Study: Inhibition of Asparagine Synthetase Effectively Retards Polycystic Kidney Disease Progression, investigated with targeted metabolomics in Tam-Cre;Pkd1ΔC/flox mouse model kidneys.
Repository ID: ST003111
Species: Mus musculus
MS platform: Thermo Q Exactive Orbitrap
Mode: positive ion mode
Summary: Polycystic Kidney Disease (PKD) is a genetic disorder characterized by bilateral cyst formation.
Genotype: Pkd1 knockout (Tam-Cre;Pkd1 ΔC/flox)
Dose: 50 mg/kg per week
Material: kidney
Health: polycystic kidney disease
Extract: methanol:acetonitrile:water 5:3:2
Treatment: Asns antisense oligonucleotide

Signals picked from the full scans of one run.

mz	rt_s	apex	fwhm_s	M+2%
729.591	127	8.1e4	13	-
755.542	127	7.0e4	1	-
244.191	127	6.3e4	4	-
206.067	127	8.1e5	1	-
353.230	127	7.2e5	1	-
295.227	127	6.0e5	1	-
279.093	127	3.7e5	1	-
313.237	127	3.6e5	2	-
151.075	127	2.4e5	2	-
185.154	127	1.8e5	2	-
837.620	127	1.6e5	14	-
184.073	127	1.5e5	14	-
344.316	127	1.5e5	1	-
153.127	127	1.4e5	2	-
177.164	127	1.4e5	2	-
193.122	127	1.3e5	1	-
209.154	127	7.9e4	4	-
797.625	127	7.7e4	7	-
681.996	127	6.2e4	3	-
89.955	127	4.8e4	3	-
124.087	127	1.1e6	2	-
154.990	127	9.6e5	4	-
431.250	127	1.3e5	8	-
579.361	127	1.2e5	2	-
175.112	127	1.1e5	1	-
213.185	127	6.7e4	2	-
187.126	127	6.1e4	5	-
86.060	127	5.4e4	2	-
736.576	128	4.1e5	14	-
242.284	128	1.8e5	2	-
573.032	128	1.6e5	1	-
192.138	128	1.6e5	1	-
571.035	128	1.5e5	1	-
796.585	128	1.4e5	14	-
557.348	128	1.2e5	2	-
165.091	128	1.2e5	1	-
230.131	128	8.2e4	1	-
575.029	128	8.0e4	1	-
593.017	128	6.9e4	1	-
771.610	128	6.5e4	7	-
378.744	128	6.0e4	3	-
482.796	128	5.7e4	1	-
818.606	128	1.3e6	15	-
816.591	128	8.6e5	15	-
342.278	128	6.2e5	14	-
756.554	128	5.4e5	16	-
814.574	128	5.1e5	16	-
832.586	128	5.0e5	19	-
766.572	128	4.0e5	20	-
88.066	128	3.7e5	14	-
812.617	128	3.6e5	15	-
836.617	128	2.8e5	14	-
89.619	128	2.5e5	15	-
720.591	128	2.3e5	13	-
241.180	128	2.3e5	2	-
513.322	128	2.2e5	2	-
535.335	128	2.2e5	2	-
88.178	128	1.7e5	13	-
82.281	128	1.7e5	14	-
87.401	128	1.5e5	15	-
77.952	128	1.2e5	15	-
754.538	128	1.2e5	9	-
515.800	128	1.2e5	2	-
90.008	128	1.0e5	3	-
181.122	128	7.4e4	1	-
538.315	128	6.2e4	1	-
343.266	128	6.0e4	4	-
78.063	128	4.9e4	8	-
550.387	128	3.4e5	4	-
491.309	128	2.0e5	2	-
821.625	128	1.4e5	11	-
493.786	128	1.3e5	2	-
558.421	128	1.2e5	2	-
468.368	128	1.1e5	1	-
618.321	128	7.4e4	1	-
484.384	128	6.6e4	5	-
82.392	128	6.4e4	14	-
460.782	128	5.6e4	2	-
469.296	129	1.8e5	2	-
99.014	129	1.7e5	6	-
348.326	129	1.5e5	1	-
451.320	129	1.3e5	1	-
225.149	129	8.6e4	1	-
334.310	129	8.4e4	1	-
197.154	129	6.8e4	2	-
440.358	129	5.8e4	4	-
704.520	129	5.6e4	3	-
299.183	129	6.2e5	1	-
178.123	129	4.8e5	2	-
327.008	129	4.6e5	1	-
386.327	129	3.7e5	2	-
311.185	129	3.7e5	2	-
329.005	129	3.6e5	1	-
171.138	129	3.3e5	2	-
294.227	129	2.6e5	2	-
277.201	129	2.5e5	2	-
225.196	129	1.9e5	1	-
266.284	129	1.8e5	3	-
331.002	129	1.4e5	1	-
449.760	129	1.2e5	2	-
471.773	129	1.1e5	2	-
876.532	129	1.0e5	2	-
322.259	129	5.7e4	2	-
198.185	129	6.5e5	1	-
474.358	129	4.0e5	2	-
103.087	129	1.8e5	5	-
832.506	129	1.2e5	2	-
288.641	129	8.7e4	3	-
84.056	129	8.0e4	2	-
415.763	129	6.6e4	2	-
194.154	129	6.2e5	2	-
387.193	129	5.9e5	1	-
384.322	129	1.4e5	1	-
409.175	129	8.8e4	1	-
486.364	129	6.4e4	1	-
183.174	129	5.7e4	6	-
393.286	130	9.7e5	1	-
376.259	130	5.9e5	1	-
398.241	130	3.7e5	1	-
421.317	130	1.7e5	1	-
788.480	130	1.7e5	2	-
112.519	130	7.7e4	3	-
659.482	130	6.0e4	5	-
169.122	130	5.6e4	4	-
458.254	130	5.8e5	1	-
256.300	130	2.2e5	3	-
744.453	130	2.1e5	1	-
594.377	130	1.6e5	3	-
594.321	130	1.1e5	1	-
749.409	130	8.0e4	1	-
127.112	130	7.5e4	4	-
442.337	130	7.2e4	1	-
339.345	130	5.9e4	2	-
114.066	130	5.4e4	6	-
772.528	130	1.4e6	11	13
437.193	130	6.2e5	1	-
494.254	130	5.4e5	1	-
460.269	130	3.6e5	1	-
177.055	130	3.3e5	1	-
700.427	130	2.8e5	1	-
767.576	130	2.3e5	14	-
223.096	130	2.0e5	1	-
149.023	130	1.9e5	2	-
151.112	130	1.8e5	2	-
119.086	130	1.6e5	6	-
177.127	130	1.4e5	1	-
281.138	130	1.1e5	1	-
89.731	130	1.0e5	18	-
235.133	130	1.0e5	1	-
705.382	130	8.4e4	1	-
528.411	130	7.2e4	3	-
87.177	130	7.1e4	4	-
254.284	130	6.7e4	2	-
723.542	130	6.2e4	19	-
85.283	130	5.8e4	14	-
85.837	130	5.3e4	9	-
763.509	130	4.9e4	4	-
394.316	130	4.9e4	2	-
656.401	130	2.4e5	1	-
612.374	130	2.1e5	1	-
330.337	130	1.9e5	2	-
295.190	130	1.8e5	1	-
524.277	130	1.5e5	2	-
249.206	130	1.3e5	1	-
791.543	130	1.3e5	16	-
271.188	130	1.3e5	1	-
297.242	130	1.0e5	7	-
211.169	130	7.3e4	2	-
255.196	130	6.0e4	2	-
414.228	130	5.8e4	7	-
755.541	130	5.3e4	4	-
409.724	130	5.0e4	2	-
227.201	131	9.5e4	2	-
500.277	131	6.0e4	1	-
617.329	131	6.0e4	2	-
207.124	131	5.2e4	8	-
568.349	131	1.5e5	1	-
412.342	131	1.2e5	2	-
90.008	131	9.8e4	1	-
298.347	131	3.7e5	2	-
172.170	131	2.7e5	2	-
317.189	131	2.1e5	2	-
423.199	131	1.2e5	1	-
524.322	131	1.1e5	1	-
318.316	131	1.1e5	2	-
586.453	131	6.9e4	5	-
141.066	131	4.7e4	2	-
450.358	131	1.1e6	2	-
455.385	131	1.6e5	1	-
100.063	131	1.2e5	2	-
373.295	131	8.6e4	1	-
89.008	131	6.2e4	5	-
263.082	132	1.4e5	1	-
616.463	132	9.4e4	3	-
542.426	132	8.7e4	4	-
201.185	132	8.1e4	3	-
378.744	132	6.4e4	6	-
421.265	132	6.1e4	11	-
319.058	132	7.6e4	1	-
738.543	132	5.8e4	9	-
297.076	132	1.5e5	1	-
286.310	132	1.5e5	2	-
666.434	132	1.2e5	2	-
454.374	132	1.0e5	3	-
153.127	132	8.5e4	4	-
89.843	132	6.8e4	5	-
637.468	132	6.5e4	5	-
110.071	133	1.3e6	6	-
101.071	133	9.1e5	6	-
87.055	133	2.0e5	4	-
281.295	133	1.5e5	2	-
410.348	133	1.1e5	2	-
498.400	133	1.1e5	2	-
356.352	133	7.6e4	3	-
119.082	133	6.8e4	3	-
86.097	133	5.6e4	3	-
393.330	133	4.9e4	5	-
794.510	133	4.8e4	3	-
371.327	133	1.4e6	2	-
284.168	133	1.2e5	1	-
256.227	133	1.2e5	2	-
615.455	133	9.3e4	2	-
268.263	133	8.5e4	2	-
630.479	133	6.8e4	4	-
840.588	133	6.0e4	4	-
212.201	133	3.1e5	1	-
112.520	133	7.0e4	3	-
349.295	133	6.1e4	2	-
90.008	133	1.2e5	3	-
155.994	133	5.3e4	4	-
123.079	134	5.9e5	2	-
74.060	134	5.5e5	5	-
122.071	134	5.3e5	2	-
95.061	134	4.5e5	2	-
115.050	134	4.3e5	2	-
136.087	134	3.2e5	2	-
114.074	134	3.1e5	2	-
98.071	134	2.8e5	2	-
125.090	134	2.7e5	2	-
96.068	134	2.3e5	1	-
96.056	134	2.0e5	2	-
191.143	134	2.0e5	1	-
121.064	134	1.7e5	3	-
124.051	134	9.7e4	6	-
68.049	134	6.4e4	4	-
108.056	134	6.1e4	4	-
156.077	134	5.1e4	8	-
101.035	134	8.2e5	4	-
242.284	134	5.5e5	3	-
76.039	134	2.7e5	2	-
86.080	134	2.2e5	2	-
444.368	134	2.1e5	2	-
129.066	134	1.7e5	2	-
500.380	134	8.8e4	1	-
408.332	134	7.9e4	3	-
367.332	134	7.9e4	1	-
100.086	134	5.7e4	3	-
452.358	134	5.7e4	4	-
152.995	134	5.6e4	13	-
235.133	134	5.1e4	1	-
456.353	134	1.2e5	1	-
615.957	134	6.6e4	4	-
302.233	134	4.9e4	3	-
100.040	134	2.6e5	2	-
100.063	134	2.6e5	2	-
117.066	134	1.6e5	4	-
160.074	134	1.4e5	2	-
337.105	134	1.4e5	1	-
412.327	134	1.0e5	1	-
212.616	134	8.2e4	1	-
183.080	134	7.9e4	1	-
141.066	134	7.7e4	3	-
307.188	134	6.6e4	2	-
144.066	134	6.4e4	8	-
219.095	135	4.3e5	1	-
368.301	135	8.1e4	1	-
223.169	135	5.9e4	2	-
258.206	135	5.7e4	1	-
136.022	135	5.1e4	9	-
307.248	135	9.5e4	1	-
674.505	135	8.6e4	2	-
788.523	135	5.3e5	10	-
402.358	135	3.0e5	2	-
205.017	135	1.7e5	25	-
679.461	135	8.5e4	1	-
726.543	135	8.2e4	10	-
373.257	135	6.8e4	3	-
324.274	135	5.9e4	1	-
408.257	135	5.4e4	4	-
814.687	135	4.9e4	2	-
299.258	136	2.6e5	2	-
776.559	136	2.4e5	22	-
410.732	136	2.3e5	6	-
281.247	136	1.6e5	2	-
476.373	136	1.3e5	2	-
290.610	136	1.3e5	2	-
322.184	136	1.2e5	2	-
408.293	136	1.2e5	2	-
548.275	136	9.2e4	1	-
230.211	136	5.3e4	2	-
864.590	136	5.1e4	6	-
556.442	136	4.8e4	3	-
349.295	136	4.8e4	2	-
193.122	136	4.4e5	1	-
274.183	136	3.5e5	2	-
466.329	136	1.7e5	5	-
559.392	136	8.4e4	2	-
118.050	136	8.2e4	14	-
114.103	136	8.2e4	2	-
128.082	136	8.1e4	8	-
111.075	136	7.4e4	8	-
180.124	136	7.1e4	9	-
149.060	136	6.3e4	2	-
675.419	136	5.9e4	1	-
432.257	136	5.0e4	2	-
167.070	136	1.2e6	1	-
161.082	136	2.5e5	1	-
413.727	136	1.6e5	3	-
202.109	136	1.6e5	2	-
175.098	136	1.5e5	2	-
366.337	136	1.3e5	3	-
209.154	136	1.2e5	3	-
200.093	136	1.1e5	2	-
199.169	136	8.4e4	2	-
180.990	136	6.5e4	18	-
415.763	136	5.1e4	2	-
283.263	136	4.7e4	6	-
268.300	136	1.2e6	4	-
182.009	136	8.4e5	1	-
244.227	136	5.4e5	1	-
115.087	136	1.5e5	4	-
537.380	136	1.0e5	2	-
653.406	136	1.0e5	2	-
84.056	136	9.2e4	6	-
83.083	136	9.1e4	4	-
137.082	136	9.0e4	8	-
424.363	136	6.7e4	3	-
738.507	136	6.6e4	12	-
114.066	136	6.4e4	5	-
188.093	136	6.4e4	3	-
206.096	137	2.3e5	1	-
631.393	137	1.9e5	1	-
411.234	137	1.1e5	9	-
609.380	137	3.0e5	1	-
515.366	137	2.2e5	2	-
91.054	137	1.4e5	4	-
517.844	137	1.3e5	1	-
163.991	137	7.9e4	18	-
281.165	137	7.4e4	1	-
330.316	137	5.0e4	2	-
131.534	137	7.9e5	4	-
184.986	137	7.6e5	4	39
111.522	137	4.7e5	3	-
587.366	137	4.1e5	1	-
90.507	137	3.9e5	4	-
139.988	137	3.4e5	3	-
132.531	137	3.3e5	3	-
493.353	137	3.0e5	2	-
100.510	137	2.4e5	2	-
207.017	137	2.4e5	3	-
589.844	137	1.9e5	1	-
91.505	137	1.6e5	2	-
494.812	137	1.6e5	1	-
495.831	137	1.4e5	2	-
141.983	137	1.3e5	3	-
209.013	137	9.9e4	3	-
140.996	137	9.1e4	3	-
593.442	137	9.0e4	4	-
114.017	137	8.9e4	2	-
112.518	137	8.6e4	3	-
120.026	137	8.3e4	2	-
682.126	137	7.1e4	2	-
115.964	137	5.8e4	3	-
424.761	137	5.4e4	6	-
89.008	137	5.1e4	3	-
143.959	137	5.0e4	3	-
226.012	137	4.8e4	4	-
565.353	137	4.5e5	2	-
471.340	137	3.7e5	2	-
567.831	137	2.4e5	1	-
473.818	137	1.9e5	2	-
112.520	137	1.5e5	3	-
251.128	137	1.2e5	1	-
462.826	137	6.4e4	1	-
165.991	137	5.6e4	5	-
543.340	138	5.7e5	1	-
449.327	138	3.2e5	2	-
545.818	138	2.5e5	1	-
451.805	138	2.3e5	2	-
652.441	138	1.1e5	2	-
669.102	138	5.3e4	2	-
521.327	138	4.7e5	1	-
523.805	138	2.8e5	1	-
602.448	138	8.2e4	2	-
90.008	138	7.0e4	3	-
880.621	138	6.1e4	2	-
499.314	138	2.9e5	1	-
427.314	138	2.2e5	2	-
429.792	138	1.7e5	2	-
836.594	138	1.2e5	2	-
